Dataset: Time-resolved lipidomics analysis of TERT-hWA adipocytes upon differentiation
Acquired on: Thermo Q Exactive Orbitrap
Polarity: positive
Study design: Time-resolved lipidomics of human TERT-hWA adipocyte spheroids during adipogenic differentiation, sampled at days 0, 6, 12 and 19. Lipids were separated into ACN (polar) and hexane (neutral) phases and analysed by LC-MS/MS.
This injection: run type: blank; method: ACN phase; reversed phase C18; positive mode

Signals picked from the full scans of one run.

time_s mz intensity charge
11 770.784 1.3e4 -
20 303.232 1.1e4 -
22 282.228 1.3e4 -
22 626.845 1.2e4 -
25 344.316 1.0e4 -
28 780.807 1.2e4 -
28 369.848 1.2e4 -
28 506.743 1.2e4 -
28 279.180 1.2e4 -
28 312.889 1.2e4 -
28 317.115 1.2e4 -
28 346.259 1.1e4 -
28 270.170 1.1e4 -
30 356.280 1.2e4 -
30 365.346 1.1e4 -
33 294.228 1.1e4 -
38 411.173 1.3e4 -
38 257.100 1.2e4 -
44 410.857 1.3e5 -
44 342.869 1.3e5 -
44 412.854 9.8e4 -
44 344.866 8.0e4 -
46 614.819 1.3e5 -
46 490.870 1.3e5 -
46 548.829 1.0e5 -
46 478.844 1.0e5 -
46 546.832 9.8e4 -
46 682.806 9.0e4 -
46 252.160 8.8e4 -
46 616.816 8.1e4 -
46 480.841 7.8e4 -
46 425.215 6.5e4 -
49 259.152 1.3e5 -
49 342.264 1.3e5 -
49 251.126 1.2e5 -
49 422.289 1.1e5 -
49 310.203 1.1e5 -
49 422.882 1.1e5 -
49 296.170 1.0e5 -
49 558.858 7.8e4 -
52 309.168 1.3e5 -
52 340.249 1.3e5 -
52 281.137 9.5e4 -
52 253.143 9.3e4 -
52 271.153 8.5e4 -
52 260.150 8.4e4 -
52 327.180 7.3e4 -
52 276.181 5.9e4 -
52 271.116 5.4e4 -
52 272.945 4.9e4 -
54 288.181 1.2e5 -
54 284.962 1.1e5 -
54 316.212 1.0e5 -
54 306.192 6.8e4 -
54 351.214 6.2e4 -
57 290.196 1.0e5 -
57 337.199 9.6e4 -
57 266.197 9.6e4 -
57 321.205 6.0e4 -
60 326.233 1.3e5 -
60 294.228 1.3e5 -
60 330.228 1.2e5 -
60 344.243 1.2e5 -
60 344.280 1.1e5 -
60 304.212 1.1e5 -
60 318.228 1.1e5 -
60 361.235 1.1e5 -
60 402.322 1.1e5 -
60 284.222 1.0e5 -
60 302.197 1.0e5 -
60 281.175 9.8e4 -
60 335.220 9.8e4 -
60 360.275 9.6e4 -
60 374.291 9.1e4 -
60 346.259 8.9e4 -
60 337.235 8.9e4 -
60 354.264 8.1e4 -
60 297.206 8.1e4 -
60 362.217 7.8e4 -
60 358.260 7.5e4 -
60 280.248 7.1e4 -
60 271.227 7.0e4 -
60 311.221 6.6e4 -
60 318.264 6.5e4 -
60 338.232 6.5e4 -
60 310.237 6.4e4 -
60 362.254 5.6e4 -
60 350.218 5.6e4 -
60 336.238 5.1e4 -
62 362.085 1.3e5 -
62 256.191 1.3e5 -
62 254.248 1.3e5 -
62 356.280 1.2e5 -
62 386.254 1.2e5 -
62 316.285 1.2e5 -
62 270.243 1.1e5 -
62 279.196 1.1e5 -
62 281.211 9.9e4 -
62 297.169 9.8e4 -
62 303.232 9.1e4 -
62 293.211 7.4e4 -
62 382.295 7.4e4 -
62 416.268 7.2e4 -
62 338.269 6.7e4 -
62 380.280 6.7e4 -
62 366.301 6.6e4 -
62 315.253 6.6e4 -
62 360.238 6.5e4 -
62 305.211 6.3e4 -
62 313.237 6.2e4 -
62 253.216 5.5e4 -
62 277.216 4.9e4 -
62 291.195 4.2e4 -
65 332.207 7.2e4 -
65 266.139 4.9e4 -
65 250.804 4.1e4 -
68 340.794 1.3e5 -
68 398.752 9.2e4 -
68 254.824 8.4e4 -
68 316.777 7.5e4 -
68 514.670 6.0e4 -
68 382.694 6.0e4 -
68 308.763 5.3e4 -
68 258.818 4.8e4 -
68 380.697 4.1e4 -
68 424.680 3.8e4 -
68 310.760 3.7e4 -
68 266.776 3.5e4 -
68 482.639 2.7e4 -
68 368.718 2.6e4 -
70 314.780 1.2e5 -
70 338.797 1.2e5 -
70 256.821 1.1e5 -
70 456.711 9.9e4 -
70 312.783 7.8e4 -
70 324.735 7.0e4 -
70 396.755 6.4e4 -
70 372.738 6.0e4 -
70 384.691 5.9e4 -
70 326.269 5.2e4 -
70 516.667 4.8e4 -
70 326.732 4.3e4 -
70 442.650 4.2e4 -
70 400.749 4.0e4 -
70 572.629 4.0e4 -
70 408.708 4.0e4 -
70 574.626 3.3e4 -
70 370.741 3.2e4 -
70 512.673 2.8e4 -
70 318.774 2.6e4 -
70 630.588 2.4e4 -
70 558.568 2.3e4 -
73 282.835 1.2e5 -
73 376.270 1.1e5 -
73 400.270 1.0e5 -
73 263.082 8.0e4 -
73 364.233 6.1e4 -
73 454.714 5.7e4 -
73 432.694 4.7e4 -
73 342.790 4.2e4 -
73 466.667 3.4e4 -
73 348.752 3.0e4 -
73 393.286 2.9e4 -
73 368.822 2.8e4 -
76 315.136 7.2e4 -
76 430.697 5.4e4 -
76 422.770 4.8e4 -
76 732.547 4.7e4 -
76 374.735 4.6e4 -
76 290.794 4.1e4 -
76 329.231 3.5e4 -
76 406.711 3.3e4 -
76 524.626 2.7e4 -
76 490.653 2.6e4 -
76 315.273 2.6e4 -
76 350.749 2.6e4 -
78 372.275 1.2e5 -
78 271.170 9.2e4 -
78 251.128 8.8e4 -
78 285.185 8.6e4 -
78 402.286 7.2e4 -
78 257.100 6.5e4 -
78 283.227 4.7e4 -
78 334.238 4.7e4 -
78 313.201 3.3e4 -
78 482.725 3.2e4 -
78 488.656 2.6e4 -
78 390.322 2.6e4 -
78 267.918 2.5e4 -
81 344.105 9.1e4 -
81 364.811 7.6e4 -
81 299.176 6.8e4 -
81 414.285 6.3e4 -
81 328.285 5.7e4 -
81 273.861 4.4e4 -
81 388.342 2.1e4 -
81 384.238 1.8e4 -
84 253.163 3.6e4 -
84 424.766 3.6e4 -
84 352.233 2.3e4 -
84 292.791 2.2e4 -
87 322.212 1.1e5 -
87 334.223 9.7e4 -
87 342.301 7.9e4 -
87 287.201 7.2e4 -
87 346.296 5.3e4 -
87 404.820 4.7e4 -
87 332.259 4.6e4 -
87 324.809 3.5e4 -
87 426.802 3.3e4 -
87 361.315 3.0e4 -
87 322.811 2.7e4 -
87 268.865 2.6e4 -
87 416.301 2.6e4 -
87 420.260 2.4e4 -
87 383.222 1.7e4 -
89 266.212 1.3e5 -
89 308.222 1.2e5 -
89 302.154 4.4e4 -
89 326.823 2.6e4 -
89 286.834 2.5e4 -
89 261.110 2.0e4 -
89 557.446 1.8e4 -
92 364.285 1.2e5 -
92 336.254 6.4e4 -
92 366.264 6.4e4 -
92 428.301 2.8e4 -
94 286.274 5.0e4 -
94 366.807 3.7e4 -
94 398.254 2.8e4 -
97 289.178 9.4e4 -
97 368.316 8.4e4 -
97 437.374 7.1e4 -
97 294.243 6.7e4 -
97 358.343 6.4e4 -
97 340.285 5.1e4 -
97 408.781 4.3e4 -
97 480.729 3.2e4 -
97 354.301 2.9e4 -
97 284.838 2.9e4 -
97 257.190 1.8e4 -
100 369.348 4.7e4 -
100 261.222 2.7e4 -
100 296.259 2.5e4 -
100 416.374 2.3e4 -
103 529.383 8.7e4 2
103 343.259 7.2e4 -
103 551.396 6.0e4 -
103 314.306 5.8e4 -
103 392.796 3.7e4 -
103 290.233 3.7e4 -
105 289.216 5.2e4 -
105 345.240 2.4e4 -
105 448.320 2.1e4 -
105 338.849 1.8e4 -
108 507.370 1.3e5 2
108 269.210 1.0e5 -
108 382.838 3.7e4 -
108 352.825 3.1e4 -
108 528.411 3.0e4 -
108 300.822 2.3e4 -
108 460.784 2.3e4 -
110 340.261 1.1e5 -
110 464.286 1.0e5 -
110 289.154 7.5e4 -
110 278.894 7.2e4 -
110 908.652 5.9e4 -
110 430.317 3.0e4 -
110 390.799 2.5e4 -
110 374.766 2.5e4 -
110 294.192 2.3e4 -
110 462.147 2.1e4 -
110 291.232 1.8e4 -
113 864.626 1.4e5 1
113 265.144 9.9e4 -
113 352.248 7.8e4 -
113 348.826 7.5e4 -
113 310.202 7.2e4 -
113 702.500 5.4e4 -
113 320.258 5.1e4 -
113 276.119 4.8e4 -
113 746.527 4.7e4 -
113 484.385 4.3e4 -
113 532.385 3.4e4 -
113 285.243 2.5e4 -
113 257.211 2.5e4 -
113 354.822 2.4e4 -
116 281.173 1.3e5 -
116 262.888 1.2e5 -
116 276.217 6.0e4 -
116 406.784 5.5e4 -
116 488.359 4.1e4 -
116 440.359 3.7e4 -
116 318.166 3.6e4 -
116 284.850 3.0e4 -
116 392.265 2.9e4 -
116 301.293 2.6e4 -
116 356.389 2.2e4 -
116 424.306 2.1e4 -
118 614.448 1.1e5 1
118 658.474 7.3e4 -
118 397.304 6.7e4 -
118 336.195 6.7e4 -
118 396.333 5.1e4 -
118 327.382 2.0e4 -
118 292.212 1.8e4 -
121 386.290 1.2e5 -
121 810.558 3.5e4 -
121 336.852 2.8e4 -
121 335.279 2.3e4 -
121 290.135 2.2e4 -
124 352.306 1.0e5 -
124 426.322 7.8e4 -
124 766.532 6.4e4 1
124 398.291 5.5e4 -
124 444.332 4.6e4 -
124 275.237 4.0e4 -
124 374.327 3.6e4 -
124 338.305 3.4e4 -
124 674.506 2.3e4 -
127 722.505 1.3e5 1
127 305.269 1.2e5 -
127 309.283 4.5e4 -
127 394.259 4.2e4 -
127 257.190 3.7e4 -
127 292.257 2.8e4 -
127 542.759 1.8e4 -
129 332.331 6.7e4 -
129 362.866 4.1e4 -
129 630.480 2.7e4 -
129 360.238 2.7e4 -
129 356.316 2.5e4 -
129 558.403 1.9e4 -
129 376.233 1.8e4 -
132 264.254 1.3e5 -
132 370.332 6.1e4 -
132 401.233 5.9e4 -
132 418.259 5.2e4 -
132 415.390 4.8e4 -
132 326.233 2.8e4 -
135 389.112 1.2e5 1
135 329.211 1.1e5 -
135 261.243 9.8e4 -
135 374.290 8.7e4 -
135 267.159 6.5e4 -
135 411.094 6.3e4 -
135 406.139 6.0e4 -
135 466.374 5.7e4 -
135 383.222 5.5e4 -
135 278.269 5.2e4 -
135 392.314 5.0e4 -
135 338.232 4.1e4 -
135 381.206 3.8e4 -
135 339.253 3.6e4 -
135 297.083 3.5e4 -
135 586.453 3.1e4 -
135 258.279 2.8e4 -
135 386.327 2.8e4 -
135 378.839 2.7e4 -
135 466.740 2.1e4 -
137 376.285 8.1e4 -
137 852.568 5.8e4 -
137 353.209 4.3e4 -
137 542.427 4.2e4 -
137 313.216 3.1e4 -
137 404.265 2.3e4 -
137 492.365 2.2e4 -
140 325.237 5.6e4 -
140 279.196 4.8e4 -
140 346.880 4.5e4 -
140 507.370 3.7e4 -
140 352.321 3.2e4 -
140 258.243 2.5e4 -
140 355.246 2.3e4 -
140 280.891 2.3e4 -
143 306.852 1.2e5 -
143 350.290 8.0e4 -
143 420.260 5.0e4 -
143 334.295 4.6e4 -
143 672.490 4.6e4 -
143 498.401 4.0e4 -
143 454.375 3.7e4 -
143 329.245 3.5e4 -
145 764.516 1.1e5 -
145 628.463 9.0e4 -
145 429.319 9.0e4 -
145 294.866 7.9e4 -
145 485.357 5.5e4 2
145 350.822 5.3e4 -
145 369.264 5.0e4 -
145 507.330 5.0e4 -
145 407.337 4.7e4 -
145 414.868 4.4e4 -
145 336.290 3.3e4 -
145 410.348 3.3e4 -
145 420.812 3.2e4 -
145 310.851 2.8e4 -
145 324.290 2.8e4 -
145 342.829 2.7e4 -
145 368.810 2.6e4 -
